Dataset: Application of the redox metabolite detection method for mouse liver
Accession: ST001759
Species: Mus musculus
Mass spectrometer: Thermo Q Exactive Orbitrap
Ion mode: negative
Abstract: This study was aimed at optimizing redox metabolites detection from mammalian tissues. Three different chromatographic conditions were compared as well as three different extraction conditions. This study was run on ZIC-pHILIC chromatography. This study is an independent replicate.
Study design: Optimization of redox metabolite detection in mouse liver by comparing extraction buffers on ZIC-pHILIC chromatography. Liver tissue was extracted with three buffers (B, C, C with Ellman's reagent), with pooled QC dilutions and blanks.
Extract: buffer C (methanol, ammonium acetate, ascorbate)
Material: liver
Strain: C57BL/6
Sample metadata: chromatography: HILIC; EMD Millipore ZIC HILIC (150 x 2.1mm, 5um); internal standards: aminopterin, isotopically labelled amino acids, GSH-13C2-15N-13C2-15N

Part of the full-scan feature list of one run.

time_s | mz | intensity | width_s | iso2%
282 | 123.045 | 2.6e4 | 44 | -
282 | 192.103 | 2.5e4 | 9 | -
282 | 236.096 | 2.3e4 | 24 | -
283 | 198.035 | 3.5e4 | 12 | -
283 | 223.134 | 2.8e4 | 11 | -
283 | 119.050 | 2.6e4 | 23 | -
285 | 112.052 | 9.4e4 | 20 | -
285 | 416.093 | 8.9e4 | 21 | -
285 | 211.134 | 3.6e4 | 80 | -
285 | 232.925 | 2.8e4 | 3 | -
285 | 251.078 | 2.7e4 | 3 | -
285 | 145.087 | 2.7e4 | 29 | -
285 | 234.158 | 2.7e4 | 18 | -
285 | 221.118 | 2.2e4 | 9 | -
285 | 130.087 | 2.1e4 | 11 | -
285 | 213.016 | 2.1e4 | 14 | -
285 | 77.970 | 2.0e4 | 27 | -
286 | 410.088 | 1.2e5 | 15 | -
286 | 415.100 | 4.7e4 | 25 | -
286 | 182.054 | 6.2e4 | 23 | -
286 | 196.011 | 5.9e4 | 157 | -
286 | 149.061 | 3.2e4 | 44 | -
286 | 112.017 | 2.8e4 | 8 | -
286 | 182.989 | 2.6e4 | 26 | -
286 | 251.096 | 2.5e4 | 26 | -
286 | 190.072 | 2.2e4 | 20 | -
286 | 207.103 | 2.1e4 | 9 | -
286 | 312.109 | 2.0e4 | 6 | -
288 | 196.029 | 1.1e5 | 24 | -
288 | 425.122 | 5.3e4 | 21 | -
289 | 93.001 | 3.2e4 | 63 | -
289 | 233.191 | 2.3e4 | 15 | -
289 | 93.019 | 2.3e4 | 9 | -
289 | 277.217 | 2.2e4 | 7 | -
289 | 245.067 | 2.1e4 | 6 | -
291 | 189.004 | 6.1e4 | 27 | -
291 | 112.017 | 4.2e4 | 15 | -
291 | 431.587 | 4.1e4 | 5 | -
291 | 178.018 | 3.3e4 | 18 | -
291 | 321.011 | 3.2e4 | 24 | -
291 | 170.997 | 3.0e4 | 44 | -
291 | 365.047 | 2.8e4 | 17 | -
291 | 125.900 | 2.6e4 | 9 | -
291 | 236.024 | 2.3e4 | 21 | -
291 | 446.996 | 2.2e4 | 14 | -
291 | 167.108 | 2.1e4 | 20 | -
291 | 232.925 | 2.0e4 | 4 | -
292 | 281.036 | 1.1e5 | 22 | -
292 | 555.239 | 6.9e4 | 20 | -
292 | 307.062 | 5.6e4 | 20 | -
292 | 537.247 | 4.9e4 | 21 | -
292 | 531.096 | 4.9e4 | 12 | -
292 | 425.014 | 4.1e4 | 21 | -
292 | 175.013 | 3.8e4 | 18 | -
292 | 435.090 | 3.7e4 | 21 | -
292 | 541.222 | 3.2e4 | 10 | -
292 | 134.865 | 2.8e4 | 20 | -
292 | 306.040 | 2.7e4 | 21 | -
292 | 75.045 | 2.7e4 | 14 | -
292 | 309.034 | 2.3e4 | 17 | -
293 | 509.218 | 9.9e4 | 17 | -
293 | 569.255 | 9.0e4 | 20 | -
294 | 411.124 | 3.2e4 | 20 | -
294 | 327.045 | 3.2e4 | 17 | -
294 | 200.057 | 2.6e4 | 14 | -
294 | 153.992 | 2.6e4 | 8 | -
294 | 225.149 | 2.2e4 | 5 | -
294 | 443.075 | 2.2e4 | 12 | -
294 | 398.102 | 2.1e4 | 17 | -
295 | 495.116 | 3.0e4 | 14 | -
295 | 174.099 | 1.9e5 | 20 | -
295 | 411.110 | 4.6e4 | 23 | -
295 | 413.084 | 4.0e4 | 23 | -
295 | 481.194 | 2.9e4 | 10 | -
295 | 171.052 | 2.6e4 | 18 | -
295 | 133.066 | 2.2e4 | 14 | -
295 | 162.093 | 2.0e4 | 9 | -
297 | 154.051 | 1.1e5 | 33 | -
297 | 147.045 | 1.0e5 | 21 | -
297 | 371.009 | 7.7e4 | 24 | -
297 | 494.108 | 7.7e4 | 12 | -
297 | 509.114 | 5.8e4 | 15 | -
297 | 137.967 | 5.4e4 | 185 | -
297 | 281.018 | 5.0e4 | 18 | -
297 | 270.252 | 4.6e4 | 23 | -
297 | 125.900 | 3.3e4 | 17 | -
297 | 114.020 | 3.3e4 | 50 | -
297 | 140.035 | 2.8e4 | 30 | -
297 | 227.129 | 2.6e4 | 11 | -
297 | 112.040 | 2.5e4 | 24 | -
297 | 386.983 | 2.5e4 | 9 | -
297 | 418.169 | 2.2e4 | 9 | -
297 | 553.077 | 2.2e4 | 15 | -
297 | 440.081 | 2.0e4 | 14 | -
298 | 583.271 | 4.4e4 | 20 | -
298 | 381.007 | 2.9e4 | 20 | -
298 | 80.012 | 2.5e4 | 15 | -
298 | 510.221 | 2.5e4 | 18 | -
298 | 166.040 | 2.2e4 | 39 | -
298 | 143.035 | 2.2e4 | 23 | -
298 | 167.071 | 2.2e4 | 9 | -
298 | 221.155 | 2.1e4 | 15 | -
298 | 93.019 | 2.1e4 | 8 | -
298 | 223.076 | 2.1e4 | 5 | -
300 | 111.016 | 3.2e4 | 6 | -
300 | 131.071 | 2.9e4 | 17 | -
300 | 411.001 | 2.6e4 | 20 | -
300 | 236.105 | 2.3e4 | 7 | -
301 | 341.080 | 7.0e4 | 10 | -
301 | 254.698 | 1.3e5 | 15 | -
301 | 201.058 | 4.9e4 | 17 | -
301 | 99.045 | 3.8e4 | 75 | -
301 | 166.023 | 3.3e4 | 29 | -
301 | 144.976 | 2.4e4 | 12 | -
301 | 123.009 | 2.1e4 | 11 | -
303 | 570.258 | 2.9e4 | 20 | -
303 | 245.078 | 2.5e4 | 8 | -
303 | 139.077 | 2.5e4 | 50 | -
303 | 341.196 | 2.3e4 | 15 | -
303 | 96.009 | 2.2e4 | 27 | -
303 | 112.999 | 2.2e4 | 17 | -
304 | 111.045 | 2.9e4 | 8 | -
304 | 202.018 | 2.5e4 | 11 | -
304 | 192.103 | 2.4e4 | 6 | -
306 | 320.093 | 5.1e4 | 18 | -
306 | 333.094 | 4.3e4 | 11 | -
306 | 154.015 | 2.6e4 | 14 | -
306 | 163.077 | 2.5e4 | 18 | -
306 | 84.045 | 2.3e4 | 11 | -
307 | 328.046 | 3.0e4 | 21 | -
307 | 89.019 | 7.0e4 | 11 | -
307 | 245.030 | 5.4e4 | 23 | -
307 | 379.101 | 4.5e4 | 11 | -
307 | 294.135 | 3.9e4 | 6 | -
307 | 254.046 | 3.8e4 | 10 | -
307 | 324.094 | 2.4e4 | 20 | -
307 | 125.061 | 2.4e4 | 18 | -
309 | 146.046 | 1.3e5 | 51 | -
309 | 160.062 | 8.0e4 | 39 | -
309 | 298.990 | 5.9e4 | 6 | -
309 | 232.029 | 3.8e4 | 9 | -
309 | 113.097 | 2.7e4 | 6 | -
309 | 157.051 | 2.6e4 | 24 | -
309 | 249.171 | 2.3e4 | 6 | -
309 | 84.991 | 2.3e4 | 14 | -
310 | 89.015 | 8.3e4 | 20 | -
310 | 302.970 | 4.4e4 | 14 | -
310 | 262.908 | 2.1e4 | 6 | -
312 | 122.968 | 1.0e5 | 51 | -
312 | 136.035 | 9.1e4 | 18 | -
312 | 293.052 | 3.7e4 | 14 | -
312 | 232.925 | 2.9e4 | 9 | -
312 | 117.037 | 2.8e4 | 17 | -
312 | 236.005 | 2.7e4 | 6 | -
312 | 225.150 | 2.3e4 | 6 | -
312 | 432.089 | 2.2e4 | 3 | -
312 | 235.134 | 2.1e4 | 5 | -
312 | 295.265 | 2.1e4 | 6 | -
312 | 227.129 | 2.1e4 | 6 | -
313 | 236.998 | 3.9e4 | 20 | -
313 | 111.045 | 3.6e4 | 11 | -
313 | 317.052 | 2.7e4 | 21 | -
313 | 94.993 | 2.3e4 | 9 | -
313 | 263.041 | 2.2e4 | 6 | -
313 | 217.035 | 2.0e4 | 12 | -
315 | 71.014 | 1.4e5 | 32 | -
315 | 89.002 | 9.6e4 | 9 | -
315 | 89.047 | 9.1e4 | 9 | -
315 | 301.057 | 8.1e4 | 20 | -
315 | 270.975 | 6.0e4 | 29 | -
315 | 220.009 | 4.0e4 | 8 | -
315 | 223.076 | 2.5e4 | 5 | -
315 | 342.963 | 2.4e4 | 5 | -
315 | 236.174 | 2.2e4 | 11 | -
316 | 197.006 | 1.5e5 | 18 | -
316 | 342.568 | 1.3e5 | 45 | -
316 | 288.986 | 8.2e4 | 15 | -
316 | 154.948 | 7.6e4 | 48 | -
316 | 188.061 | 5.0e4 | 15 | -
316 | 262.978 | 4.8e4 | 10 | -
316 | 107.934 | 4.1e4 | 9 | -
316 | 201.113 | 3.5e4 | 18 | -
316 | 276.932 | 3.5e4 | 4 | -
316 | 130.931 | 3.4e4 | 8 | -
316 | 199.038 | 3.2e4 | 14 | -
316 | 315.034 | 3.0e4 | 6 | -
316 | 213.150 | 2.7e4 | 11 | -
316 | 360.072 | 2.7e4 | 11 | -
316 | 213.144 | 2.7e4 | 8 | -
316 | 360.889 | 2.6e4 | 3 | -
316 | 310.878 | 2.5e4 | 5 | -
316 | 337.016 | 2.4e4 | 15 | -
316 | 341.116 | 2.2e4 | 6 | -
316 | 432.090 | 2.2e4 | 3 | -
316 | 341.197 | 2.1e4 | 8 | -
316 | 260.929 | 2.0e4 | 6 | -
318 | 189.058 | 1.5e5 | 20 | -
318 | 258.921 | 6.4e4 | 44 | -
318 | 148.033 | 5.3e4 | 20 | -
318 | 203.104 | 4.2e4 | 20 | -
